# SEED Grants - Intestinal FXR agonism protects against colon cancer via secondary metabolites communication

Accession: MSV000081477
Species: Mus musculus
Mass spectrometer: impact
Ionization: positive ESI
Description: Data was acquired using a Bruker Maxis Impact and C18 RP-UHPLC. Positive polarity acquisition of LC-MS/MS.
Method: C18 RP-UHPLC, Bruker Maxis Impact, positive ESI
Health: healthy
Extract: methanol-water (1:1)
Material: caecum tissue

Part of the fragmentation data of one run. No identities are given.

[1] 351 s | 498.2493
384.307=31, 371.212=52, 369.189=33, 226.117=145, 225.113=999, 224.107=163, 211.133=56, 198.124=32, 197.117=64, 186.120=37, 184.089=124, 183.102=338, 182.097=60, 107.048=32

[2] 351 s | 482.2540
482.252=624, 467.230=65, 235.132=33, 212.136=96, 211.133=999, 211.102=32, 210.126=83, 198.121=118, 197.118=983, 196.111=186, 195.097=32, 187.148=26, 183.105=46, 149.103=24

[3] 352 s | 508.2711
508.271=841, 480.239=70, 375.190=54, 369.190=57, 268.132=90, 237.144=89, 236.140=592, 235.134=999, 234.123=162, 220.112=121, 197.123=88, 183.101=77, 168.174=51, 128.068=53

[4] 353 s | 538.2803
538.284=816, 532.253=63, 487.353=124, 337.170=75, 282.145=133, 263.060=145, 251.163=111, 250.157=295, 249.150=999, 235.130=126, 234.123=73, 207.102=72, 184.104=70, 183.102=410

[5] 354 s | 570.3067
570.305=290, 539.285=432, 538.281=999, 537.277=192, 528.258=97, 512.263=75, 281.175=215, 267.156=61, 250.152=105, 249.151=231, 248.148=68, 208.106=229, 207.104=915, 206.096=185

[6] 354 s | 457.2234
457.217=122, 383.185=37, 289.060=30, 265.118=29, 243.056=29, 212.134=34, 211.133=70, 197.127=51, 185.089=96, 184.086=999, 183.100=367, 182.099=39, 131.075=50, 129.091=38

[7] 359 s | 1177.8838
787.600=13, 786.595=60, 785.591=116, 768.586=11, 767.581=22, 393.300=20, 376.293=36, 375.289=167, 359.285=31, 358.282=252, 357.279=999, 340.272=14, 339.269=57

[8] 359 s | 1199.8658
809.579=20, 808.579=73, 807.574=160, 435.298=12, 434.297=67, 433.292=251, 417.289=33, 416.285=262, 415.282=999, 414.270=33, 413.266=94

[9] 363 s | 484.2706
484.270=564, 470.249=23, 469.247=75, 466.259=23, 359.173=13, 358.166=15, 213.142=19, 212.138=259, 211.134=999, 210.127=146, 199.125=16, 198.122=246, 197.118=940, 196.112=212

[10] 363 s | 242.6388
212.140=27, 211.134=88, 198.122=157, 197.118=999, 196.112=122, 195.102=17, 183.102=35, 182.095=42, 181.086=19, 170.095=13, 164.069=13, 163.062=47, 162.054=19, 155.084=16

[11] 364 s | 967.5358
799.376=10, 486.278=40, 485.274=270, 484.269=999, 483.265=125, 402.172=11, 226.124=12, 212.136=64, 211.134=455, 210.127=66, 197.117=12, 196.107=13, 183.101=19

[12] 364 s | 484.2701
484.270=599, 470.250=18, 469.246=63, 466.259=19, 358.165=11, 213.141=13, 212.138=188, 211.134=999, 210.128=137, 199.125=11, 198.121=176, 197.118=889, 196.112=191

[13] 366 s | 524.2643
524.265=610, 426.193=145, 399.199=131, 398.196=426, 397.189=51, 268.133=60, 251.130=103, 249.147=39, 237.144=94, 236.141=588, 235.134=999, 234.126=104, 221.121=41, 220.108=80

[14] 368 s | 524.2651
524.264=494, 522.284=50, 508.270=37, 427.191=53, 426.190=111, 399.201=140, 398.196=566, 397.194=34, 268.133=55, 237.146=102, 236.141=643, 235.134=999, 234.129=124, 220.112=77

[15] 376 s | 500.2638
500.263=31, 362.165=26, 324.154=25, 288.160=264, 256.133=53, 214.118=246, 213.112=999, 212.107=185, 209.083=57, 198.089=63, 197.117=68, 185.111=32, 183.102=35, 146.059=128

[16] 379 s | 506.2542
506.256=595, 503.340=65, 503.311=48, 337.104=71, 268.128=79, 263.006=55, 253.112=75, 237.142=67, 236.141=555, 235.135=999, 234.126=150, 221.118=52, 220.111=122, 183.102=85

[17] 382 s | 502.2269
499.283=13, 345.159=13, 235.136=13, 231.089=24, 230.093=112, 229.090=999, 228.082=144, 214.065=60, 213.057=14, 211.132=36, 197.115=20, 184.105=50, 183.103=311, 182.098=69

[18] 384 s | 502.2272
455.244=16, 231.087=56, 230.092=101, 229.141=15, 229.090=999, 228.082=158, 214.064=66, 212.136=18, 211.135=17, 197.117=45, 196.109=73, 184.107=39, 183.102=390, 182.097=65

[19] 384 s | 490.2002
220.057=20, 219.062=145, 218.067=168, 217.064=999, 216.057=113, 215.146=21, 211.136=46, 198.121=25, 197.117=65, 179.046=20, 177.075=23, 154.947=20, 112.019=20, 111.123=22

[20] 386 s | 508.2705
508.269=912, 269.135=30, 268.130=104, 237.144=73, 236.141=364, 235.134=999, 234.128=180, 220.114=95, 219.111=32, 211.135=55, 197.118=45, 184.892=23, 183.103=47, 99.989=24

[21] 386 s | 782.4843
746.463=17, 596.319=28, 493.316=34, 473.326=36, 471.268=54, 470.253=252, 469.252=37, 367.221=35, 209.121=67, 198.121=127, 197.118=999, 196.111=76, 189.120=18, 183.102=76

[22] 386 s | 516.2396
514.278=103, 245.120=36, 244.105=164, 243.162=34, 243.104=999, 242.102=136, 241.109=34, 223.101=59, 212.137=192, 211.132=649, 198.119=35, 197.119=382, 196.108=89, 186.082=88

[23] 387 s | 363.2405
358.161=77, 254.162=50, 212.138=155, 211.133=999, 210.126=127, 198.121=101, 197.118=966, 196.112=200, 195.101=57, 189.056=44, 145.081=50, 133.104=66, 107.065=49, 100.111=214

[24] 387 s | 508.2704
508.268=837, 506.253=25, 360.169=22, 353.195=30, 268.129=26, 237.204=24, 237.144=87, 236.944=22, 236.140=318, 235.133=999, 234.128=90, 220.109=42, 211.131=57, 184.073=26

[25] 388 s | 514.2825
514.281=131, 511.299=46, 499.253=41, 317.177=29, 243.103=47, 237.146=30, 223.097=49, 212.138=99, 211.133=999, 210.127=33, 198.125=28, 197.118=231, 196.117=34, 183.103=24

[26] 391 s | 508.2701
508.270=999, 490.259=11, 268.131=42, 237.144=58, 236.141=445, 235.134=967, 234.127=101, 221.117=17, 220.111=48, 219.105=10

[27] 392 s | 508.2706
508.270=956, 490.261=10, 269.135=11, 268.131=56, 237.145=76, 236.141=553, 235.134=999, 234.128=106, 221.117=23, 220.111=47, 219.107=11

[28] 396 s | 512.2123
512.211=999, 510.311=37, 312.285=52, 288.157=77, 255.020=38, 241.081=126, 240.079=332, 239.073=675, 238.070=52, 228.133=67, 227.130=747, 226.122=76, 213.111=76, 212.105=281

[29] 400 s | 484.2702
211.134=14, 198.121=141, 197.118=999, 196.112=108, 183.102=33, 182.095=13

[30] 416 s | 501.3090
501.307=164, 486.273=10, 359.188=11, 213.139=19, 212.138=163, 211.134=999, 210.128=90, 199.122=26, 198.121=70, 197.118=636, 196.110=96, 195.108=12, 194.112=35

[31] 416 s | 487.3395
487.338=999, 485.815=57, 485.788=55, 451.274=65, 415.200=64, 313.270=116, 272.923=51, 238.000=54, 211.140=101, 198.116=177, 197.117=380, 196.108=78, 168.067=75, 149.135=58

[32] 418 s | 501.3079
501.309=222, 499.298=12, 486.290=14, 213.139=15, 212.138=180, 211.134=999, 210.128=82, 198.121=116, 197.118=819, 196.112=109, 194.112=17

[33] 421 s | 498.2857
498.284=225, 483.264=13, 466.259=11, 213.143=11, 212.137=161, 211.133=999, 210.127=56, 198.123=59, 197.118=463, 196.113=45, 195.103=11

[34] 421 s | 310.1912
273.176=48, 251.118=173, 246.147=130, 237.103=159, 221.128=47, 212.137=157, 211.134=672, 210.128=59, 198.122=182, 197.118=999, 196.111=198, 195.105=51, 121.087=66, 107.048=63

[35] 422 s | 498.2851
498.285=356, 483.262=23, 213.141=13, 212.137=164, 211.134=999, 210.127=73, 198.122=70, 197.118=481, 196.111=48

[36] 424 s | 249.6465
212.139=37, 211.134=117, 210.127=21, 199.125=17, 198.122=185, 197.118=999, 196.111=118, 185.117=12, 183.105=35, 182.096=46, 181.087=23, 177.079=30, 155.085=17, 146.060=58

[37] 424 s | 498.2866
498.286=541, 484.264=22, 483.262=65, 466.259=35, 372.181=19, 225.149=43, 213.140=35, 212.137=505, 211.135=999, 210.127=314, 198.121=257, 197.118=871, 196.112=228, 191.092=21

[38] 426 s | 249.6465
212.140=43, 211.133=96, 210.128=17, 198.122=169, 197.118=999, 196.112=141, 195.103=19, 183.103=26, 182.095=30, 181.086=20, 177.077=39, 170.095=17, 155.083=24, 146.060=33

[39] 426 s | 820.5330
522.273=56, 521.271=331, 520.267=999, 519.261=121, 498.286=13, 323.255=25, 212.138=12, 211.134=57, 210.130=11

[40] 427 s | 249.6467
212.141=28, 211.133=99, 210.128=17, 199.126=13, 198.122=125, 197.118=999, 196.113=157, 195.100=20, 183.102=36, 182.095=46, 177.078=33, 155.085=16, 154.076=15, 146.060=32

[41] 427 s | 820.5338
522.272=49, 521.271=351, 520.268=999, 519.260=168, 499.296=18, 498.286=89, 323.255=26, 212.139=19, 211.134=156, 210.130=14

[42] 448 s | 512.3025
512.302=245, 484.267=31, 337.212=16, 239.167=26, 212.136=158, 211.134=999, 210.129=198, 199.122=18, 198.121=35, 197.120=350, 196.115=66, 191.096=17, 184.072=20, 125.001=57

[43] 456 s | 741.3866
469.254=163, 468.250=436, 467.247=57, 456.242=76, 455.231=235, 454.235=999, 453.226=113, 213.125=329, 212.117=78, 199.108=95, 198.104=75, 183.112=119, 182.107=199, 159.063=75

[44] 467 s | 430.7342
345.172=83, 333.026=28, 237.105=36, 236.103=53, 235.098=710, 234.092=127, 231.072=29, 212.134=159, 211.134=999, 210.128=230, 207.102=62, 197.119=36, 168.995=28, 151.081=75

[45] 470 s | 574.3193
379.280=12, 212.136=91, 211.134=999, 210.127=159, 197.118=190, 196.112=34, 161.101=10, 147.113=12

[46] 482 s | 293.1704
265.136=79, 264.124=110, 263.123=149, 228.943=55, 223.110=58, 221.111=61, 212.138=63, 211.133=326, 210.129=75, 198.121=56, 197.119=999, 196.111=338, 133.973=54, 131.054=53

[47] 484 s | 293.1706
275.131=70, 264.124=244, 264.080=104, 251.909=97, 211.134=394, 210.133=95, 206.089=71, 198.122=257, 197.118=999, 196.113=588, 158.077=78, 154.075=80, 140.051=74, 107.085=80

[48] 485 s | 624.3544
622.029=999, 558.017=30, 541.016=25, 540.008=138, 477.990=62, 475.995=28, 455.989=25, 415.974=21, 413.978=25, 393.971=34, 331.953=23, 212.138=85, 211.134=525, 210.127=43

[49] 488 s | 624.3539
622.029=999, 558.018=47, 541.012=19, 540.006=122, 477.990=72, 475.991=24, 455.990=32, 415.973=26, 413.977=22, 393.971=35, 331.952=18, 212.138=22, 211.134=157, 210.127=16

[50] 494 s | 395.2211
367.201=190, 203.019=299, 199.029=307, 191.005=230, 189.006=740, 185.010=250, 177.006=212, 174.990=999, 173.012=203, 170.995=294, 156.980=192, 153.021=202, 148.960=296, 131.000=198

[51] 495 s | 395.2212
203.022=253, 195.067=168, 191.000=199, 189.006=649, 185.012=247, 181.050=192, 177.004=199, 174.989=999, 173.009=229, 172.989=210, 170.995=249, 150.959=155, 148.962=262, 116.979=272

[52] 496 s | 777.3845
777.386=999, 721.856=47, 593.405=48, 468.322=48, 423.251=50, 342.070=51, 330.000=49, 301.145=57, 209.193=51, 160.128=77, 150.863=46, 118.970=56, 112.089=61, 97.096=49

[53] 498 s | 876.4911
212.138=146, 211.135=999, 210.128=105, 195.102=17

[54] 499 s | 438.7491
338.215=29, 321.129=34, 320.208=30, 319.191=98, 237.112=115, 235.100=44, 212.137=116, 211.134=999, 210.126=86, 209.118=97, 203.012=35, 202.120=31, 196.114=62, 195.103=69

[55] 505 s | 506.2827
498.288=24, 497.283=88, 496.274=136, 495.281=30, 443.264=22, 442.257=39, 212.141=220, 211.135=999, 210.125=189, 198.123=135, 197.118=512, 196.112=65, 195.103=30, 183.166=22

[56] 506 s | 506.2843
497.269=89, 496.266=234, 425.202=62, 317.809=40, 266.787=34, 215.887=31, 212.136=185, 211.190=37, 211.135=999, 210.127=276, 198.121=39, 197.119=513, 196.109=70, 151.007=33

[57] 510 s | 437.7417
380.145=31, 345.165=49, 317.177=33, 237.110=40, 236.100=53, 235.133=23, 235.098=432, 212.137=172, 211.134=999, 210.125=54, 208.111=23, 197.116=29, 159.064=22, 146.062=34

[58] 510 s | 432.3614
415.350=141, 414.355=368, 406.221=51, 255.086=54, 250.141=57, 204.117=75, 203.108=51, 191.105=455, 189.095=85, 152.079=178, 151.075=999, 150.112=55, 150.066=143, 135.087=72

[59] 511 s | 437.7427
380.152=33, 345.168=18, 317.179=10, 237.113=34, 236.103=93, 235.098=480, 234.092=44, 213.140=11, 212.137=152, 211.134=999, 210.128=93, 207.102=22, 196.111=14, 195.105=17

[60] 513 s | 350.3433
325.301=56, 271.044=61, 236.104=55, 212.134=73, 211.137=285, 198.123=182, 197.119=999, 196.109=122, 191.867=55, 184.181=55, 148.964=59, 133.975=121, 115.964=97, 105.071=57

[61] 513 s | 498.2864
498.290=44, 439.270=70, 438.275=147, 335.207=69, 331.210=39, 328.193=65, 212.138=118, 211.134=999, 210.128=80, 197.121=73, 196.109=91, 193.105=44, 192.102=234, 184.889=66

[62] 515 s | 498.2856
439.267=41, 438.264=84, 379.300=32, 336.218=55, 335.213=425, 273.174=33, 212.139=155, 211.168=35, 211.135=999, 211.102=31, 210.130=76, 198.990=29, 197.128=29, 192.105=75

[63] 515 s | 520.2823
475.697=19, 424.325=22, 407.762=21, 356.150=20, 272.034=19, 265.015=22, 213.136=51, 212.139=108, 211.181=20, 211.135=999, 210.127=105, 197.113=28, 163.024=24, 115.962=28

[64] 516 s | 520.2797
445.660=13, 438.931=14, 381.333=12, 349.121=12, 252.902=17, 239.080=15, 227.775=16, 212.137=179, 211.203=15, 211.133=999, 210.127=128, 195.102=22, 125.077=14, 109.101=13

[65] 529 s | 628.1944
373.078=130, 360.033=155, 359.031=259, 356.073=366, 355.070=999, 303.020=324, 299.061=636, 285.011=407, 281.050=120, 267.003=127, 225.042=308, 224.062=155, 223.064=658, 167.055=225

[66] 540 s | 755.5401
737.498=353, 621.418=324, 563.373=628, 505.349=342, 503.318=335, 447.305=366, 422.311=317, 418.837=267, 313.204=317, 291.211=376, 233.177=999, 227.046=283, 175.132=659, 157.129=288

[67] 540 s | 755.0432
680.458=513, 677.434=467, 662.460=467, 621.426=532, 447.290=987, 427.776=467, 389.249=999, 313.199=831, 291.219=432, 233.173=456, 177.117=429, 157.124=444, 117.084=509, 115.080=566

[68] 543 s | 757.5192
757.522=999, 737.517=72, 621.434=92, 513.652=62, 505.333=68, 482.341=89, 445.087=74, 284.813=79, 252.041=69, 181.077=74, 176.048=60, 117.090=72, 115.078=79, 112.062=86

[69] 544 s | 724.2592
702.240=22, 686.233=123, 685.230=423, 684.233=312, 683.231=999, 683.152=37, 670.208=28, 668.201=24, 667.196=63, 629.159=39, 628.159=28, 627.165=28, 359.044=27, 241.197=26

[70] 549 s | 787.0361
787.040=999, 737.507=141, 679.480=99, 621.428=167, 505.329=213, 489.168=86, 447.293=144, 389.251=190, 331.205=85, 313.194=109, 233.171=77, 190.901=85, 184.075=113, 157.121=114

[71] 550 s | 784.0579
737.508=395, 679.461=359, 622.430=523, 621.414=348, 563.378=611, 506.336=375, 505.339=476, 447.296=382, 429.288=320, 389.248=328, 331.210=340, 175.134=999, 117.092=434, 115.075=437

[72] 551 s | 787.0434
787.042=999, 737.510=91, 680.473=74, 679.459=118, 621.412=223, 565.381=70, 564.371=88, 563.376=106, 506.332=65, 505.336=213, 447.291=108, 445.296=69, 389.249=111, 184.070=121

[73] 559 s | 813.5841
679.464=947, 621.413=438, 563.377=813, 506.331=514, 505.333=761, 448.296=392, 447.295=603, 389.254=569, 331.220=420, 184.075=999, 175.135=580, 117.091=422, 115.081=441, 99.080=366

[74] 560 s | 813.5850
795.558=502, 737.514=335, 680.456=357, 679.465=876, 622.418=350, 621.420=661, 563.382=901, 505.342=404, 447.293=644, 389.254=999, 331.214=434, 184.072=473, 175.133=424, 117.091=725

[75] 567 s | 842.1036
737.499=586, 679.457=999, 621.416=683, 563.385=693, 505.344=716, 447.301=804, 389.250=879, 371.232=330, 244.167=310, 233.178=743, 211.134=325, 157.121=342, 117.090=340, 115.076=317

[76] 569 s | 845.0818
845.081=999, 795.552=59, 738.513=57, 679.455=143, 622.426=56, 564.383=67, 563.369=98, 505.327=105, 448.306=52, 447.289=119, 389.250=91, 331.208=65, 175.130=64, 117.089=80

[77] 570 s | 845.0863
845.081=999, 796.564=51, 795.552=69, 738.527=61, 737.511=76, 680.477=59, 679.463=97, 621.419=110, 563.374=153, 505.333=122, 448.296=73, 447.294=93, 389.252=140, 175.136=144

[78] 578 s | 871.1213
795.547=981, 738.496=291, 737.493=641, 679.461=882, 621.417=767, 563.376=967, 505.335=891, 447.297=999, 445.275=400, 389.251=765, 233.175=647, 175.132=709, 117.089=373, 115.076=432

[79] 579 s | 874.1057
874.104=999, 853.582=102, 795.548=140, 737.504=230, 679.493=69, 679.459=65, 622.431=62, 621.414=196, 563.381=195, 505.334=257, 447.291=136, 389.254=112, 371.240=66, 233.172=65

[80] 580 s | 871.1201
795.539=399, 737.504=638, 680.466=617, 679.459=676, 621.419=569, 564.382=258, 563.371=664, 505.334=999, 447.292=562, 389.249=761, 291.212=419, 175.131=346, 157.120=398, 117.090=262

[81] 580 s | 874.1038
874.101=999, 853.592=74, 795.551=91, 737.495=60, 680.461=65, 679.465=137, 622.423=49, 621.423=109, 563.374=50, 506.333=93, 505.335=220, 447.296=84, 313.200=72, 175.133=136

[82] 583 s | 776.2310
430.087=182, 429.084=278, 372.098=255, 371.100=322, 359.030=338, 357.073=166, 356.072=378, 355.071=999, 299.064=584, 285.011=267, 281.050=221, 225.041=257, 223.066=344, 167.059=167

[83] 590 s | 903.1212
903.124=999, 853.592=76, 737.502=86, 679.469=119, 622.420=85, 621.451=60, 563.377=81, 505.341=77, 389.251=112, 371.243=95, 331.213=91, 284.812=83, 206.141=70, 175.131=65

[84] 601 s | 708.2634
708.253=64, 687.237=92, 685.249=112, 671.239=53, 670.226=131, 669.235=670, 668.234=284, 667.234=999, 651.194=89, 423.170=45, 383.074=66, 345.091=45, 284.810=48, 170.990=48

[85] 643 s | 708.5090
706.812=335, 706.484=817, 706.145=532, 664.458=393, 663.453=830, 608.392=466, 607.392=927, 552.329=395, 551.329=999, 496.269=247, 495.267=999, 439.210=92, 172.033=84, 161.019=76

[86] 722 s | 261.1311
261.131=999, 221.173=58, 217.110=70, 210.883=69, 206.101=60, 205.119=67, 204.169=64, 199.105=54, 193.102=70, 149.065=68, 120.067=75, 115.965=57

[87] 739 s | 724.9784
724.980=66, 713.959=77, 711.953=116, 703.957=472, 702.965=145, 701.959=999, 685.948=59, 683.959=176, 681.952=97, 663.950=43, 637.949=46, 602.025=79, 582.013=91, 560.995=42

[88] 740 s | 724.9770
724.972=36, 713.952=45, 711.956=161, 704.961=68, 703.958=388, 702.964=150, 701.960=999, 685.947=74, 683.954=176, 681.954=111, 661.954=32, 602.017=86, 582.018=74, 562.004=38
